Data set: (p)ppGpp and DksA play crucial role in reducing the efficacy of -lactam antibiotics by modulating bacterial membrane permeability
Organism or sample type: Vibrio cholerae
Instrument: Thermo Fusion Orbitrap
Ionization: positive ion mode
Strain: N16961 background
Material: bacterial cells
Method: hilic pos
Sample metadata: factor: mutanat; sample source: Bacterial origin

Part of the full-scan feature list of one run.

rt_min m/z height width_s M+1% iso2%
2.87 503.879 1.5e4 9 - -
2.87 577.812 1.4e4 9 - -
2.87 651.744 1.3e4 9 - -
2.87 526.904 1.3e4 9 - -
2.87 528.194 1.3e4 9 - -
2.87 246.097 9.2e3 9 - -
2.87 709.703 9.1e3 9 - -
2.87 284.053 9.1e3 7 - -
2.87 349.197 9.0e3 11 - -
2.87 320.072 7.8e3 7 - -
2.87 411.163 7.1e3 7 - -
2.87 541.870 5.7e3 7 - -
2.90 253.093 2.4e4 23 - -
2.90 401.167 1.3e4 7 - -
2.90 707.706 1.2e4 9 - -
2.90 631.776 9.3e3 9 - -
2.90 725.677 8.9e3 9 - -
2.90 292.046 7.3e3 18 - -
2.90 550.176 6.7e3 7 - -
2.90 857.572 6.7e3 11 - -
2.90 118.123 6.3e3 42 - -
2.90 220.902 5.6e3 14 - -
2.93 162.058 4.7e4 9 - -
2.93 226.082 4.7e4 7 - -
2.93 126.066 4.4e4 16 - -
2.93 434.313 3.7e4 7 - -
2.93 328.223 3.4e4 21 17 -
2.93 205.047 2.9e4 12 - -
2.93 275.075 2.6e4 21 - -
2.93 189.073 2.2e4 14 - -
2.93 373.245 1.6e4 18 - -
2.93 318.191 1.1e4 28 - -
2.93 413.338 1.1e4 9 - -
2.93 630.382 1.0e4 9 - -
2.93 297.217 7.8e3 21 - -
2.93 164.022 7.0e3 14 - -
2.93 859.571 6.8e3 12 - -
2.93 170.854 6.2e3 14 - -
2.93 392.218 6.1e3 7 - -
2.96 359.229 6.5e4 14 - -
2.96 387.151 5.9e4 5 - -
2.96 346.222 4.5e4 5 18 -
2.96 318.202 4.3e4 18 - -
2.96 385.343 2.3e4 11 31 -
2.96 298.115 2.2e4 21 - -
2.96 127.073 2.2e4 16 - -
2.96 336.071 1.9e4 23 - -
2.96 287.780 1.6e4 9 - -
2.96 334.176 1.5e4 5 - -
2.96 272.186 1.3e4 7 - -
2.96 397.184 1.2e4 18 - -
2.96 302.284 1.1e4 7 - -
2.96 542.514 9.7e3 25 - -
2.96 437.642 9.1e3 7 - -
2.96 356.158 9.1e3 12 - -
2.96 544.512 8.2e3 9 - -
2.96 558.489 7.4e3 21 - -
2.96 794.787 6.6e3 11 - -
2.96 347.736 6.3e3 16 - -
2.96 283.225 6.1e3 11 - -
2.96 345.739 6.1e3 16 - -
2.96 381.217 5.6e3 14 - -
2.99 237.109 2.8e4 7 - -
2.99 640.403 2.0e4 7 - -
2.99 238.116 8.8e3 14 - -
2.99 324.156 8.2e3 9 - -
2.99 485.358 6.9e3 7 - -
2.99 273.803 5.6e3 11 - -
2.99 300.202 5.0e3 16 - -
3.02 389.239 5.3e4 9 - -
3.02 364.187 2.4e4 7 - -
3.02 231.170 1.0e4 7 - -
3.05 274.176 5.0e4 9 - -
3.05 457.248 5.0e4 7 - -
3.05 399.260 3.7e4 7 - -
3.05 460.277 3.0e4 7 - -
3.05 112.036 2.9e4 16 - -
3.05 429.271 2.6e4 7 - -
3.05 443.286 2.4e4 12 - -
3.05 490.265 1.8e4 65 36 -
3.05 439.292 1.6e4 9 - -
3.05 384.772 1.3e4 21 - -
3.05 419.250 1.2e4 7 - -
3.05 312.151 6.7e3 26 - -
3.05 172.153 5.4e3 14 - -
3.08 402.213 7.3e4 9 25 -
3.08 494.228 6.3e4 7 - -
3.08 260.161 4.7e4 28 - -
3.08 330.202 4.3e4 9 - -
3.08 331.198 4.1e4 7 - -
3.08 446.261 4.0e4 9 - -
3.08 456.282 3.4e4 7 - -
3.08 234.134 3.3e4 7 - -
3.08 416.251 3.2e4 7 - -
3.08 150.113 3.1e4 7 - -
3.08 294.145 2.5e4 9 - -
3.08 486.292 2.5e4 9 - -
3.08 517.298 2.1e4 7 - -
3.08 602.351 2.0e4 7 - -
3.08 415.102 1.9e4 23 - -
3.08 430.266 1.9e4 9 - -
3.08 385.245 1.8e4 9 - -
3.08 316.187 1.7e4 7 - -
3.08 348.326 1.7e4 9 - -
3.08 112.120 1.6e4 14 - -
3.08 415.255 1.6e4 7 - -
3.08 111.981 1.4e4 16 - -
3.08 470.297 1.2e4 7 - -
3.08 402.234 1.1e4 12 - -
3.08 223.289 9.0e3 12 - -
3.08 452.322 7.3e3 81 - -
3.08 116.071 7.1e3 12 - -
3.11 246.145 7.2e4 7 - -
3.11 276.155 5.9e4 7 - -
3.11 567.278 5.7e4 7 - -
3.11 300.192 5.2e4 9 14 -
3.11 314.207 4.2e4 9 18 -
3.11 361.208 4.2e4 7 - -
3.11 242.284 3.5e4 10 - -
3.11 214.253 2.0e4 7 - -
3.11 222.211 1.7e4 10 - -
3.11 425.276 1.2e4 7 - -
3.11 387.322 1.2e4 10 - -
3.11 665.351 1.2e4 7 - -
3.11 318.279 1.0e4 7 - -
3.11 135.067 9.1e3 12 - -
3.11 287.222 7.7e3 83 - -
3.14 323.039 6.4e4 7 - -
3.14 244.264 6.3e4 7 - -
3.14 291.228 5.2e4 7 - -
3.14 153.041 5.0e4 7 - -
3.14 361.139 4.1e4 7 - -
3.14 112.366 2.5e4 10 - -
3.14 111.736 2.4e4 10 - -
3.14 320.295 1.9e4 16 - -
3.14 112.065 1.8e4 14 - -
3.14 112.063 1.5e4 12 - -
3.14 112.062 1.5e4 16 - -
3.14 254.967 1.5e4 12 - -
3.14 306.166 1.3e4 10 - -
3.14 112.121 1.2e4 5 - -
3.14 124.087 6.8e3 44 - -
3.14 293.175 6.3e3 81 - -
3.17 170.104 5.4e4 23 - -
3.17 171.988 3.6e4 16 - -
3.17 372.249 3.3e4 7 - -
3.17 575.319 2.2e4 9 - -
3.17 223.939 2.2e4 12 - -
3.17 228.232 2.1e4 16 - -
3.17 394.197 2.1e4 10 - -
3.17 372.093 2.0e4 9 - -
3.17 223.134 1.9e4 12 - -
3.17 299.869 1.9e4 14 - -
3.17 102.128 1.9e4 12 - -
3.17 207.965 1.7e4 10 - -
3.17 446.239 1.6e4 169 - -
3.17 205.118 1.5e4 7 - -
3.17 334.982 1.4e4 7 - -
3.17 223.055 1.3e4 12 - -
3.17 558.777 1.3e4 7 - -
3.17 408.915 1.3e4 7 - -
3.17 360.213 1.2e4 10 - -
3.17 260.186 1.2e4 23 - -
3.17 223.125 1.1e4 9 - -
3.17 430.244 1.0e4 166 - -
3.17 281.898 1.0e4 14 - -
3.17 250.958 9.9e3 7 - -
3.17 188.825 9.9e3 12 - -
3.17 94.040 9.1e3 14 - -
3.17 134.063 8.8e3 60 - -
3.20 95.024 5.0e4 18 - -
3.20 139.915 2.7e4 16 - -
3.20 213.847 2.5e4 12 - -
3.20 112.039 2.0e4 18 - -
3.20 505.693 1.8e4 7 - -
3.20 373.801 1.7e4 14 - -
3.20 355.830 1.6e4 10 - -
3.20 371.804 1.6e4 9 - -
3.20 523.664 1.5e4 7 - -
3.20 151.004 1.4e4 14 - -
3.20 189.960 1.3e4 16 - -
3.20 534.291 1.1e4 118 - -
3.20 556.780 1.0e4 7 - -
3.20 495.601 1.0e4 9 - -
3.20 525.661 9.9e3 7 - -
3.20 256.263 9.9e3 32 - -
3.20 542.803 9.5e3 7 - -
3.20 271.806 8.8e3 9 - -
3.20 225.936 7.7e3 10 - -
3.20 359.983 6.7e3 40 - -
3.20 314.799 6.7e3 7 - -
3.20 283.895 6.3e3 7 - -
3.20 235.190 5.7e3 30 - -
3.20 273.803 5.4e3 9 - -
3.23 192.175 3.1e4 5 - -
3.23 189.087 2.5e4 11 - -
3.23 112.037 2.1e4 14 - -
3.23 484.556 1.9e4 11 - -
3.23 297.872 1.8e4 14 - -
3.23 289.777 1.8e4 12 - -
